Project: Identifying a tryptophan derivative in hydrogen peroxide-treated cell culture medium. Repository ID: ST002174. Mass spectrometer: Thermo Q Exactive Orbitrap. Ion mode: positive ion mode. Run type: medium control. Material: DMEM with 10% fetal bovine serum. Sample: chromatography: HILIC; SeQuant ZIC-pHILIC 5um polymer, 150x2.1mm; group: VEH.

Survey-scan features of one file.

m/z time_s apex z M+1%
198.1849 191 8.8e4 - -
220.1326 191 8.7e4 - -
237.1688 191 7.4e4 - -
172.1462 191 7.4e4 - -
241.1427 191 6.8e4 - -
496.3035 191 6.8e4 - -
89.0714 191 6.6e4 - -
144.1018 191 6.5e4 - -
735.5705 191 6.5e4 - -
278.1590 191 6.5e4 - -
295.0559 191 6.5e4 - -
200.0849 191 6.1e4 - -
204.1016 191 5.5e4 - -
141.0909 191 5.4e4 - -
190.1223 191 5.2e4 - -
186.1485 191 5.1e4 - -
139.1116 191 4.7e4 - -
342.2474 191 4.5e4 - -
474.2896 191 4.4e4 - -
202.1798 191 4.3e4 - -
213.1044 192 1.8e5 - -
218.1382 192 1.7e5 - -
234.1483 192 1.2e5 - -
323.2055 192 1.1e5 - -
192.1014 192 9.8e4 - -
220.1441 192 8.1e4 - -
169.1221 192 6.5e4 - -
158.0745 192 6.2e4 - -
307.1799 192 6.1e4 - -
232.1327 192 3.7e4 - -
179.1274 193 7.4e4 - -
140.1069 193 5.0e4 - -
237.1227 193 4.7e4 - -
272.7727 193 4.2e4 - -
282.0721 195 3.2e5 1 13
294.1538 195 3.0e5 1 15
209.1380 195 2.9e5 - -
226.1643 195 1.4e5 - -
277.1273 195 1.0e5 - -
240.2314 195 8.4e4 - -
203.0844 195 8.2e4 - -
736.5711 195 7.4e4 - -
279.1694 195 7.1e4 - -
115.0868 195 7.1e4 - -
253.0455 195 6.9e4 - -
472.2742 195 6.9e4 - -
228.1047 195 6.8e4 - -
217.1178 195 6.6e4 - -
302.3043 195 5.5e4 - -
263.1481 195 5.3e4 - -
237.0143 195 4.1e4 - -
268.1746 196 1.1e5 - -
211.1438 196 9.4e4 - -
117.0912 196 8.8e4 - -
207.1124 196 7.8e4 - -
194.1536 196 6.8e4 - -
212.1505 196 6.3e4 - -
371.2265 196 6.0e4 - -
135.1168 196 5.7e4 - -
228.1159 196 4.7e4 - -
182.0808 196 4.3e4 - -
307.0958 196 3.5e4 - -
194.0964 197 1.2e5 - -
136.0869 197 7.0e4 - -
229.1176 197 6.6e4 - -
232.1538 197 6.0e4 - -
428.2479 197 4.3e4 - -
165.1021 197 4.2e4 - -
248.1483 197 4.0e4 - -
190.0892 198 3.1e5 - -
327.2004 198 2.9e5 - -
164.0737 198 1.4e5 - -
128.1071 198 1.2e5 - -
247.1532 198 8.3e4 - -
248.1272 198 7.9e4 - -
211.1225 198 6.2e4 - -
326.2164 198 4.3e4 - -
330.2113 198 4.1e4 - -
225.1227 198 3.4e4 - -
142.0974 200 3.1e5 - -
230.1745 200 3.0e5 - -
187.1074 200 2.6e5 - -
184.1077 200 2.4e5 - -
212.1639 200 2.3e5 - -
245.1852 200 1.8e5 - -
186.1120 200 1.4e5 - -
203.1385 200 7.1e4 - -
131.1179 200 7.0e4 - -
114.0552 200 6.7e4 - -
249.1325 200 5.3e4 - -
238.0348 200 5.2e4 - -
384.2212 200 3.7e4 - -
262.1640 201 3.0e5 - -
182.0574 201 2.0e5 - -
156.1016 201 1.8e5 - -
167.1064 201 1.8e5 - -
172.1329 201 1.4e5 - -
197.1167 201 1.3e5 - -
109.1015 201 1.2e5 - -
215.1275 201 1.2e5 - -
111.1171 201 1.1e5 - -
326.1970 201 1.1e5 - -
233.1376 201 9.5e4 - -
190.1433 201 8.8e4 - -
144.0653 201 8.5e4 - -
315.2633 201 8.5e4 - -
271.1757 201 7.9e4 - -
229.0855 201 7.6e4 - -
256.7057 201 6.6e4 - -
115.0756 201 6.5e4 - -
111.0919 201 6.5e4 - -
266.1592 201 5.8e4 - -
200.1275 201 5.0e4 - -
220.1537 201 4.8e4 - -
169.1332 201 4.0e4 - -
201.1340 201 3.9e4 - -
236.1275 201 3.6e4 - -
139.0753 201 3.5e4 - -
193.1331 201 2.9e4 - -
275.1413 203 3.4e5 - -
400.1603 203 3.1e5 - -
184.0601 203 2.7e5 - -
216.1588 203 2.6e5 - -
279.1485 203 2.3e5 - -
198.1482 203 2.2e5 - -
116.0708 203 2.1e5 - -
231.1698 203 2.0e5 - -
201.1116 203 1.7e5 - -
230.1491 203 1.5e5 - -
251.1482 203 1.4e5 - -
276.1222 203 1.4e5 - -
340.1957 203 1.3e5 - -
229.1541 203 1.3e5 - -
390.2269 203 1.3e5 - -
422.1422 203 1.2e5 - -
199.0961 203 1.2e5 - -
185.1169 203 1.2e5 - -
323.1690 203 1.1e5 - -
202.0857 203 1.1e5 - -
234.1331 203 1.0e5 - -
219.1122 203 1.0e5 - -
208.0962 203 1.0e5 - -
222.1330 203 1.0e5 - -
212.1387 203 9.8e4 - -
282.1901 203 9.6e4 - -
236.1487 203 9.4e4 - -
348.3098 203 9.3e4 - -
171.1013 203 9.2e4 - -
221.1375 203 8.5e4 - -
158.1173 203 8.4e4 - -
155.1064 203 8.1e4 - -
282.1362 203 7.9e4 - -
270.1537 203 7.8e4 - -
213.1114 203 6.4e4 - -
165.0907 203 6.4e4 - -
272.1594 203 6.3e4 - -
453.3424 203 6.2e4 - -
245.1375 203 6.0e4 - -
111.0808 203 6.0e4 - -
199.1323 203 5.8e4 - -
260.1483 203 5.8e4 - -
243.1220 203 5.7e4 - -
153.0907 203 5.6e4 - -
257.1486 203 5.6e4 - -
246.1330 203 5.1e4 - -
244.1536 203 5.1e4 - -
213.1228 203 4.9e4 - -
292.1747 203 4.9e4 - -
218.1020 203 4.9e4 - -
185.1281 203 4.5e4 - -
72.0450 203 4.4e4 - -
109.0651 203 4.2e4 - -
125.0961 203 3.7e4 - -
257.1374 203 3.7e4 - -
107.0858 203 3.4e4 - -
171.1377 203 3.2e4 - -
279.1429 204 3.6e5 1 15
187.1437 204 3.1e5 - -
261.1298 204 2.4e5 - -
282.1709 204 2.0e5 - -
296.1694 204 2.0e5 - -
204.1225 204 1.7e5 - -
287.2318 204 1.5e5 - -
195.0722 204 1.4e5 - -
166.0860 204 1.3e5 - -
137.0821 204 1.2e5 - -
342.2627 204 1.0e5 - -
238.1069 204 9.1e4 - -
219.1225 204 8.9e4 - -
196.0961 204 8.7e4 - -
172.0964 204 8.6e4 - -
193.1624 204 8.5e4 - -
192.1226 204 8.2e4 - -
161.1281 204 7.5e4 - -
173.1282 204 7.5e4 - -
358.2063 204 7.4e4 - -
290.1589 204 7.4e4 - -
154.0972 204 7.0e4 - -
220.0961 204 6.6e4 - -
202.1433 204 6.2e4 - -
